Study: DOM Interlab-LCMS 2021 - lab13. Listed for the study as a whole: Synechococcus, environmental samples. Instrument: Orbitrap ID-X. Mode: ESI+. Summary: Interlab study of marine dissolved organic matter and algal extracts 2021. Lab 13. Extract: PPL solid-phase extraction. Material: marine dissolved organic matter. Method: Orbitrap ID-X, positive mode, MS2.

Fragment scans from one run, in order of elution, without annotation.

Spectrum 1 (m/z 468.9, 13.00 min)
71.2 <18>;
85.2 <15>;
89.1 <100>;
133.2 <60>;
177.3 <22>;
257.5 <12>;
283.5 <49>;
451.8 <88>;
452.8 <25>;
468.9 <11>

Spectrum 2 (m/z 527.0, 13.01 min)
89.1 <80>;
133.2 <75>;
134.2 <4>;
177.3 <19>;
239.4 <5>;
283.5 <5>;
327.5 <100>;
328.5 <21>;
509.9 <5>;
527.0 <14>

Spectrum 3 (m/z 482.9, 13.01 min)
89.1 <67>;
90.2 <3>;
133.2 <49>;
177.3 <17>;
195.3 <4>;
239.4 <5>;
283.5 <100>;
284.5 <16>;
465.8 <6>;
482.9 <7>

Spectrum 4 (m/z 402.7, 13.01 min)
95.2 <26>;
109.2 <41>;
275.5 <20>;
293.5 <26>;
303.5 <45>;
307.6 <58>;
321.6 <100>;
353.6 <92>;
354.6 <22>;
371.6 <25>

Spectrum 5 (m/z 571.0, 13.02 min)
89.1 <98>;
133.2 <85>;
134.2 <6>;
177.3 <26>;
221.4 <6>;
371.6 <100>;
372.6 <25>;
554.0 <10>;
555.0 <6>;
571.0 <30>

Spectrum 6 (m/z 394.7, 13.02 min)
71.2 <6>;
85.2 <4>;
89.1 <50>;
133.2 <30>;
151.2 <5>;
177.3 <6>;
195.3 <100>;
196.3 <6>;
377.7 <13>;
394.7 <8>

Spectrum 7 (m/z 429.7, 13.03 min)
109.2 <4>;
303.5 <5>;
331.6 <8>;
363.6 <14>;
379.6 <6>;
381.6 <5>;
399.7 <7>;
411.7 <15>;
429.7 <41>;
429.7 <100>

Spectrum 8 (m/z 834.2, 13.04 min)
89.1 <58>;
133.2 <80>;
173.5 <26>;
173.5 <100>;
173.6 <19>;
177.3 <30>;
571.0 <15>;
636.0 <53>;
698.3 <15>;
834.2 <25>

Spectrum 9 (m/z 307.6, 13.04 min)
69.1 <57>;
81.2 <91>;
83.2 <40>;
95.2 <78>;
109.2 <54>;
123.2 <51>;
135.3 <34>;
173.5 <99>;
307.5 <100>;
307.6 <35>

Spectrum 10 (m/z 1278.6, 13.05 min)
149.2 <14>;
173.5 <100>;
173.5 <50>;
221.3 <12>;
225.3 <15>;
299.4 <20>;
355.4 <27>;
356.4 <21>;
359.4 <19>;
429.5 <11>

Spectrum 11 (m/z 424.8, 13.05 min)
71.2 <21>;
85.2 <17>;
89.1 <94>;
130.2 <10>;
133.2 <58>;
177.3 <11>;
239.4 <41>;
257.5 <8>;
407.7 <100>;
408.7 <20>

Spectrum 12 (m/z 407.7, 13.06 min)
71.2 <16>;
85.2 <11>;
89.1 <66>;
133.2 <36>;
195.3 <18>;
215.3 <12>;
216.3 <13>;
239.4 <15>;
407.7 <100>;
407.7 <9>

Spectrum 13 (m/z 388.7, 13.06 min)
95.2 <11>;
215.3 <9>;
237.5 <9>;
279.5 <18>;
289.5 <26>;
307.5 <100>;
308.5 <19>;
325.6 <71>;
326.6 <12>;
339.6 <31>

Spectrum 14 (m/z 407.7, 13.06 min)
71.2 <14>;
85.2 <10>;
89.1 <51>;
133.2 <31>;
195.3 <17>;
215.3 <11>;
216.3 <12>;
239.4 <11>;
407.7 <100>;
407.7 <7>

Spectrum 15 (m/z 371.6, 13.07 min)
81.2 <30>;
95.2 <40>;
109.2 <30>;
121.2 <35>;
173.5 <29>;
289.5 <58>;
303.5 <35>;
307.5 <100>;
321.6 <58>;
325.6 <36>

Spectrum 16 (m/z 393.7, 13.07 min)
71.2 <11>;
85.2 <5>;
89.1 <49>;
133.2 <29>;
151.2 <8>;
177.3 <5>;
195.3 <92>;
363.7 <28>;
377.7 <17>;
393.7 <100>

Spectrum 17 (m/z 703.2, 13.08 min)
87.1 <9>;
89.1 <100>;
130.2 <8>;
133.2 <96>;
134.2 <5>;
177.3 <30>;
221.4 <7>;
503.8 <78>;
504.8 <24>;
703.2 <53>

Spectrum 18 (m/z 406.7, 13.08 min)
71.2 <7>;
83.2 <8>;
89.1 <27>;
133.2 <13>;
189.3 <6>;
215.3 <100>;
216.3 <10>;
239.4 <8>;
245.4 <44>;
277.4 <8>

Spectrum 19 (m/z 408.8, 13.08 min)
71.2 <10>;
89.1 <76>;
133.2 <34>;
195.3 <100>;
345.6 <9>;
359.6 <17>;
363.7 <32>;
377.6 <9>;
408.7 <76>;
408.8 <14>

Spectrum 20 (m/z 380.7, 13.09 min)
71.2 <27>;
85.2 <18>;
89.1 <95>;
130.2 <12>;
133.2 <50>;
151.2 <8>;
177.3 <13>;
195.3 <57>;
363.7 <100>;
364.7 <23>

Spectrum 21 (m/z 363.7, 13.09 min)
71.2 <23>;
73.1 <3>;
85.2 <16>;
89.1 <100>;
107.2 <5>;
133.2 <38>;
151.2 <7>;
177.3 <7>;
195.3 <30>;
363.7 <17>

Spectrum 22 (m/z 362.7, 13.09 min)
69.1 <3>;
71.2 <24>;
85.2 <18>;
89.1 <100>;
107.2 <5>;
133.2 <38>;
151.2 <7>;
173.5 <4>;
177.3 <9>;
195.3 <36>

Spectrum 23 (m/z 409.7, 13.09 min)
81.2 <18>;
89.1 <45>;
133.2 <30>;
195.3 <60>;
196.3 <24>;
345.6 <33>;
359.6 <41>;
377.6 <30>;
409.7 <100>;
409.7 <60>

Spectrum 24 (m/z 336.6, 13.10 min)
71.2 <28>;
85.2 <20>;
89.1 <100>;
107.2 <4>;
130.2 <10>;
133.2 <29>;
151.2 <82>;
257.5 <4>;
319.6 <46>;
320.6 <8>

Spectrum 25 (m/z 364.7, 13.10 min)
71.2 <29>;
89.1 <100>;
90.2 <17>;
133.2 <29>;
134.2 <12>;
151.2 <30>;
185.3 <88>;
195.3 <21>;
196.3 <12>;
364.7 <15>

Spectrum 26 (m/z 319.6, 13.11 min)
71.2 <34>;
73.1 <2>;
85.2 <19>;
89.1 <100>;
90.2 <2>;
107.2 <4>;
130.2 <11>;
133.2 <22>;
151.2 <44>;
319.6 <2>

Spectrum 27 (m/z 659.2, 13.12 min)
89.1 <100>;
90.2 <15>;
130.2 <9>;
133.2 <94>;
134.2 <19>;
177.3 <25>;
178.3 <10>;
459.7 <38>;
460.7 <63>;
461.7 <14>

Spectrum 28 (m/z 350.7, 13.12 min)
71.2 <25>;
85.2 <17>;
89.1 <76>;
117.2 <7>;
133.2 <17>;
151.2 <100>;
291.5 <7>;
319.5 <15>;
319.6 <7>;
333.6 <15>

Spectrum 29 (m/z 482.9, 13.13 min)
89.1 <74>;
133.2 <59>;
163.2 <9>;
177.3 <18>;
249.4 <9>;
283.5 <100>;
284.5 <12>;
465.8 <21>;
466.8 <7>;
482.9 <8>

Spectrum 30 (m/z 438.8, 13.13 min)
71.2 <7>;
85.2 <6>;
89.1 <62>;
133.2 <50>;
151.2 <5>;
177.3 <9>;
239.4 <100>;
240.4 <8>;
421.8 <24>;
422.8 <5>
